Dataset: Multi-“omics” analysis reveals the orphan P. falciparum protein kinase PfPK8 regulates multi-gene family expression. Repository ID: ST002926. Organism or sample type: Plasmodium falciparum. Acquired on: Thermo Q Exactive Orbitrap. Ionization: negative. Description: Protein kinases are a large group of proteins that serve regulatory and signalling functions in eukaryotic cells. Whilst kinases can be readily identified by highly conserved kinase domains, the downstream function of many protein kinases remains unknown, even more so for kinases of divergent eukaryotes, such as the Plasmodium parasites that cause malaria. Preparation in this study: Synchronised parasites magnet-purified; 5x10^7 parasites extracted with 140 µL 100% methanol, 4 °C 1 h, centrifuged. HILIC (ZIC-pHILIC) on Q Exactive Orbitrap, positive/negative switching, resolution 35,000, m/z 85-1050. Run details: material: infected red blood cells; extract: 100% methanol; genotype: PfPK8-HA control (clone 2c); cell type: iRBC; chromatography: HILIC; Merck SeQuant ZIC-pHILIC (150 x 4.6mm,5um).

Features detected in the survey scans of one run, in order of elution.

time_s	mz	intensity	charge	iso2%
1716	114.928	5.7e4	-	-
1717	749.488	2.3e5	-	-
1717	142.124	2.2e5	-	-
1717	715.468	1.9e5	-	-
1717	353.200	1.3e5	-	-
1717	340.203	1.3e5	-	-
1717	371.218	1.0e5	-	-
1718	742.497	1.4e5	-	-
1718	299.234	1.3e5	-	-
1718	170.155	1.2e5	-	-
1718	340.224	7.0e4	-	-
1719	746.563	2.5e5	-	-
1719	699.479	2.4e5	-	-
1719	451.275	2.0e5	-	-
1719	730.539	1.6e5	-	-
1719	865.572	1.5e5	-	-
1719	596.422	1.1e5	-	-
1719	223.145	1.0e5	-	-
1719	461.250	5.8e4	-	-
1720	115.940	1.2e5	-	-
1720	723.502	1.1e5	-	-
1720	474.314	1.1e5	-	-
1720	431.252	5.3e4	-	-
1721	125.900	4.4e5	-	-
1721	214.833	2.8e5	-	-
1721	761.478	2.5e5	-	-
1721	283.239	1.0e5	-	-
1721	1013.778	9.3e4	-	-
1721	127.897	8.9e4	-	-
1721	792.553	8.7e4	-	-
1722	216.830	9.7e4	-	-
1723	1011.763	8.8e4	-	-
1724	88.040	7.7e4	-	-
1725	112.973	1.1e5	-	-
1725	165.041	6.6e4	-	-
1726	219.175	1.8e5	-	-
1726	700.482	1.2e5	-	-
1726	223.798	7.5e4	-	-
1726	702.512	6.5e4	-	-
1727	473.312	3.0e5	-	-
1727	339.229	7.3e4	-	-
1727	820.571	6.8e4	-	-
1727	199.098	5.6e4	-	-
1727	1039.792	5.2e4	-	-
1728	766.539	8.9e4	1	-
1728	1197.895	5.7e4	-	-
1728	155.108	5.5e4	-	-
1729	483.319	9.5e4	-	-
1729	762.482	8.3e4	-	-
1729	535.312	7.9e4	-	-
1729	288.156	7.2e4	-	-
1729	326.245	5.4e4	-	-
1730	451.395	2.1e5	-	-
1730	986.752	7.1e4	-	-
1730	795.561	6.4e4	-	-
1730	768.554	6.3e4	-	-
1730	1014.782	5.5e4	-	-
1731	112.979	3.5e5	-	-
1731	112.994	3.2e5	-	-
1731	876.690	5.5e4	-	-
1731	514.246	5.2e4	-	-
1732	225.184	1.0e5	-	-
1733	985.748	1.2e5	-	-
1733	225.115	9.2e4	-	-
1734	163.113	8.1e4	-	-
1735	227.130	7.1e4	-	-
1736	149.097	5.8e4	-	-
1737	96.970	1.7e5	-	-
1738	132.868	7.0e4	-	-
1739	828.537	7.4e4	-	-
1739	134.865	6.1e4	-	-
1739	194.868	6.1e4	-	-
1739	221.801	5.9e4	-	-
1739	196.867	5.1e4	-	-
1744	229.109	3.0e5	1	-
1744	163.051	1.4e5	-	-
1744	120.046	5.8e4	-	-
1746	112.994	2.7e5	-	-
1749	213.115	4.6e5	1	-
1749	103.015	8.6e4	-	-
1753	112.977	3.0e5	-	-
1753	227.177	5.6e4	-	-
1755	112.999	6.1e4	-	-
1764	93.034	1.7e5	-	-
1770	96.970	1.5e5	-	-
1772	112.994	2.5e5	-	-
1777	112.972	6.1e4	-	-
1780	112.977	2.4e5	-	-
1780	113.000	9.6e4	-	-
1780	112.997	9.5e4	-	-
1781	150.002	8.3e4	-	-
1782	112.994	2.3e5	-	-
1790	112.999	5.2e4	-	-
1791	742.541	6.5e4	-	-
1793	100.985	4.0e5	-	-
1794	112.979	2.3e5	-	-
1798	112.972	5.6e4	-	-
1799	96.970	1.3e5	-	-
1801	112.994	2.2e5	-	-
1809	112.994	2.6e5	-	-
1809	96.970	1.4e5	-	-
1809	112.975	1.3e5	-	-
1812	112.995	2.3e5	-	-
1812	255.260	5.3e4	-	-
1814	100.985	4.0e5	-	-
1814	112.999	6.4e4	-	-
1816	149.018	6.4e4	-	-
1816	227.177	5.2e4	-	-
1818	112.972	6.0e4	-	-
1827	112.977	2.5e5	-	-
1827	227.178	5.0e4	-	-
1845	227.225	6.4e4	-	-
1845	255.260	5.9e4	-	-
1846	112.994	2.9e5	-	-
1850	112.994	2.4e5	-	-
1853	112.975	2.4e5	-	-
1857	112.999	7.5e4	-	-
1858	100.985	3.8e5	-	-
1860	112.977	2.4e5	-	-
1861	227.178	5.1e4	-	-
1862	96.970	1.4e5	-	-
1874	112.972	7.4e4	-	-
1875	255.261	5.5e4	-	-
1876	112.994	2.5e5	-	-
1887	112.977	2.4e5	-	-
1893	227.178	5.2e4	-	-
1894	112.977	2.4e5	-	-
1894	112.996	1.5e5	-	-
1895	112.979	1.4e5	-	-
1905	112.994	2.3e5	-	-
1913	112.997	1.5e5	-	-
1915	96.970	1.4e5	-	-
